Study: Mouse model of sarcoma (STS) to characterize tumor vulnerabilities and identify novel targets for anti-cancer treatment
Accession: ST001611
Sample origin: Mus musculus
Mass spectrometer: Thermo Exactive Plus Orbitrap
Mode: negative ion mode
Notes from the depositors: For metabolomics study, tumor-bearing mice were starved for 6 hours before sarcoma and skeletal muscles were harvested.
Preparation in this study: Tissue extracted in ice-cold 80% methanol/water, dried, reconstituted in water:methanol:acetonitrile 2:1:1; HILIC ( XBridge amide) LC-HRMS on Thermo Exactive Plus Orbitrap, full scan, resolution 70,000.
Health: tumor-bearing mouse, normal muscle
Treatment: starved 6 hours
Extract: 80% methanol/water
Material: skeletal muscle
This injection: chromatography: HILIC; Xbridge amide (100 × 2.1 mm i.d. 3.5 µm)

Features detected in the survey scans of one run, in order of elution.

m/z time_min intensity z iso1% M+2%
175.061 8.52 1.2e4 - - -
160.962 8.52 1.1e4 - - -
193.024 8.52 9.9e3 - - -
662.103 8.52 9.1e3 - - -
154.068 8.52 8.7e3 - - -
127.076 8.52 7.5e3 - - -
180.067 8.52 7.4e3 - - -
200.174 8.52 7.2e3 - - -
113.049 8.52 6.6e3 - - -
301.081 8.54 5.5e4 - - -
178.945 8.54 4.7e4 - - -
221.060 8.54 3.8e4 - - -
159.114 8.54 2.9e4 - - -
236.948 8.54 2.4e4 - - -
185.093 8.54 2.3e4 - - -
180.941 8.54 2.1e4 - - -
165.041 8.54 1.9e4 - - -
243.084 8.54 1.8e4 - - -
153.067 8.54 1.8e4 - - -
323.063 8.54 1.5e4 - - -
258.039 8.54 1.0e4 - - -
324.093 8.54 9.5e3 - - -
100.968 8.54 9.3e3 - - -
193.100 8.54 8.9e3 - - -
102.056 8.54 8.4e3 - - -
192.103 8.54 8.2e3 - - -
154.056 8.54 8.1e3 - - -
818.595 8.54 7.3e3 - - -
142.051 8.54 7.2e3 - - -
144.111 8.54 7.2e3 - - -
134.961 8.54 6.3e3 - - -
274.141 8.57 1.6e5 1 12 -
244.167 8.57 2.8e4 - - -
246.146 8.57 1.6e4 - - -
271.117 8.57 1.2e4 - - -
141.011 8.57 1.2e4 - - -
222.015 8.57 1.2e4 - - -
327.182 8.57 1.2e4 - - -
296.123 8.57 1.1e4 - - -
241.218 8.57 1.1e4 - - -
341.026 8.57 1.0e4 - - -
267.102 8.57 9.8e3 - - -
138.020 8.57 9.7e3 - - -
162.011 8.57 9.1e3 - - -
128.072 8.57 7.7e3 - - -
272.100 8.57 7.6e3 - - -
217.012 8.57 7.6e3 - - -
466.999 8.57 7.5e3 - - -
214.049 8.57 7.0e3 - - -
247.049 8.57 6.5e3 - - -
178.088 8.57 6.5e3 - - -
112.041 8.57 6.2e3 - - -
132.982 8.59 1.1e5 - - -
252.103 8.59 3.8e4 - - -
252.970 8.59 2.3e4 - - -
227.005 8.59 2.0e4 - - -
189.088 8.59 2.0e4 - - -
196.929 8.59 1.9e4 - - -
307.151 8.59 1.7e4 - - -
135.031 8.59 1.4e4 - - -
331.163 8.59 1.3e4 - - -
985.838 8.59 1.3e4 - - -
845.004 8.59 1.2e4 - - -
241.018 8.59 1.2e4 - - -
220.179 8.59 1.1e4 - - -
152.044 8.59 1.1e4 - - -
175.947 8.59 1.1e4 - - -
198.984 8.59 1.0e4 - - -
441.034 8.59 1.0e4 - - -
217.014 8.59 1.0e4 - - -
159.010 8.59 9.1e3 - - -
331.072 8.59 8.7e3 - - -
279.234 8.59 7.8e3 - - -
212.065 8.59 7.0e3 - - -
243.967 8.59 6.9e3 - - -
250.021 8.59 6.4e3 - - -
276.941 8.59 6.4e3 - - -
194.938 8.62 3.7e4 - - -
176.949 8.62 3.4e4 - - -
910.004 8.62 2.8e4 - - -
302.147 8.62 2.7e4 - - -
260.136 8.62 2.7e4 - - -
985.754 8.62 2.3e4 - - -
175.996 8.62 2.3e4 - - -
909.926 8.62 2.0e4 - - -
448.005 8.62 2.0e4 - - -
844.648 8.62 1.9e4 - - -
152.927 8.62 1.8e4 - - -
219.007 8.62 1.8e4 - - -
985.670 8.62 1.7e4 - - -
373.210 8.62 1.6e4 - - -
909.851 8.62 1.6e4 - - -
844.788 8.62 1.6e4 - - -
909.773 8.62 1.6e4 - - -
844.934 8.62 1.5e4 - - -
274.021 8.62 1.1e4 - - -
137.024 8.62 8.3e3 - - -
178.980 8.62 6.6e3 - - -
398.131 8.64 1.1e5 1 17 -
242.115 8.64 2.1e4 - - -
119.000 8.64 1.1e4 - - -
288.132 8.64 9.7e3 - - -
232.131 8.67 3.5e4 - - -
130.993 8.67 7.2e3 - - -
725.240 8.69 7.4e4 1 33 -
763.197 8.69 7.0e4 1 27 -
503.162 8.69 6.5e4 - - -
545.173 8.69 3.4e4 - - -
587.184 8.69 2.9e4 - - -
605.195 8.69 2.8e4 - - -
687.201 8.69 2.7e4 - - -
747.222 8.69 2.2e4 - - -
905.343 8.69 2.0e4 - - -
234.976 8.69 9.3e3 - - -
169.087 8.69 7.0e3 - - -
112.986 8.69 6.6e3 - - -
158.912 8.69 6.6e3 - - -
206.155 8.69 6.6e3 - - -
117.056 8.69 6.5e3 - - -
155.108 8.69 6.0e3 - - -
166.984 8.71 1.8e5 - - -
236.993 8.71 7.1e4 - - -
238.912 8.71 5.1e4 - - -
117.004 8.71 4.3e4 1 16 -
200.955 8.71 2.7e4 - - -
203.030 8.71 2.6e4 - - -
181.010 8.71 2.4e4 - - -
160.977 8.71 1.4e4 - - -
163.008 8.71 1.1e4 - - -
168.949 8.71 1.0e4 - - -
159.066 8.71 7.1e3 - - -
158.939 8.71 6.8e3 - - -
176.997 8.71 6.6e3 - - -
176.988 8.71 6.3e3 - - -
196.978 8.71 6.0e3 - - -
273.157 8.74 2.2e4 - - -
201.022 8.74 2.2e4 - - -
188.940 8.74 2.0e4 - - -
240.964 8.74 1.9e4 - - -
234.158 8.74 1.4e4 - - -
135.031 8.74 1.2e4 - - -
240.908 8.74 1.1e4 - - -
272.089 8.74 9.5e3 - - -
447.212 8.74 9.1e3 - - -
234.931 8.74 7.7e3 - - -
260.893 8.76 1.6e4 - - -
158.944 8.76 1.5e4 - - -
136.950 8.76 1.3e4 - - -
336.888 8.76 1.2e4 - - -
358.870 8.76 6.3e3 - - -
206.950 8.76 6.2e3 - - -
131.035 8.76 6.0e3 - - -
224.916 8.79 2.1e4 - - -
192.920 8.79 1.1e4 - - -
228.932 8.79 1.0e4 - - -
222.915 8.79 8.1e3 - - -
240.948 8.79 7.7e3 - - -
264.909 8.79 7.6e3 - - -
173.958 8.79 7.6e3 - - -
246.981 8.79 6.3e3 - - -
176.984 8.81 8.9e4 - - -
155.010 8.81 4.0e4 - - -
154.948 8.81 3.6e4 - - -
134.973 8.81 3.4e4 - - -
194.982 8.81 2.1e4 - - -
156.943 8.81 2.0e4 - - -
283.029 8.81 2.0e4 - - -
167.984 8.81 2.0e4 - - -
256.996 8.81 1.9e4 - - -
194.906 8.81 1.7e4 - - -
198.954 8.81 1.5e4 - - -
210.960 8.81 1.4e4 - - -
182.989 8.81 1.4e4 - - -
174.954 8.81 1.2e4 - - -
204.971 8.81 1.1e4 - - -
184.994 8.81 9.5e3 - - -
152.971 8.81 8.5e3 - - -
202.026 8.84 1.4e5 - - -
827.272 8.84 9.6e4 1 35 -
172.958 8.84 7.5e4 - - -
130.062 8.84 3.5e4 - - -
187.010 8.84 3.3e4 - - -
202.988 8.84 3.2e4 - - -
232.976 8.84 2.4e4 - - -
299.007 8.84 2.1e4 - - -
240.890 8.84 1.7e4 - - -
239.040 8.84 1.3e4 - - -
168.981 8.84 1.2e4 - - -
196.994 8.84 1.2e4 - - -
237.993 8.84 1.1e4 - - -
244.906 8.84 9.9e3 - - -
125.011 8.84 9.6e3 - - -
256.922 8.84 7.3e3 - - -
159.015 8.86 2.8e5 1 4 -
218.007 8.86 9.9e4 - - -
204.913 8.86 4.1e4 - - -
178.985 8.86 1.1e4 - - -
160.949 8.89 2.4e5 - - -
119.017 8.89 2.4e5 1 4 -
220.887 8.89 2.1e5 - - -
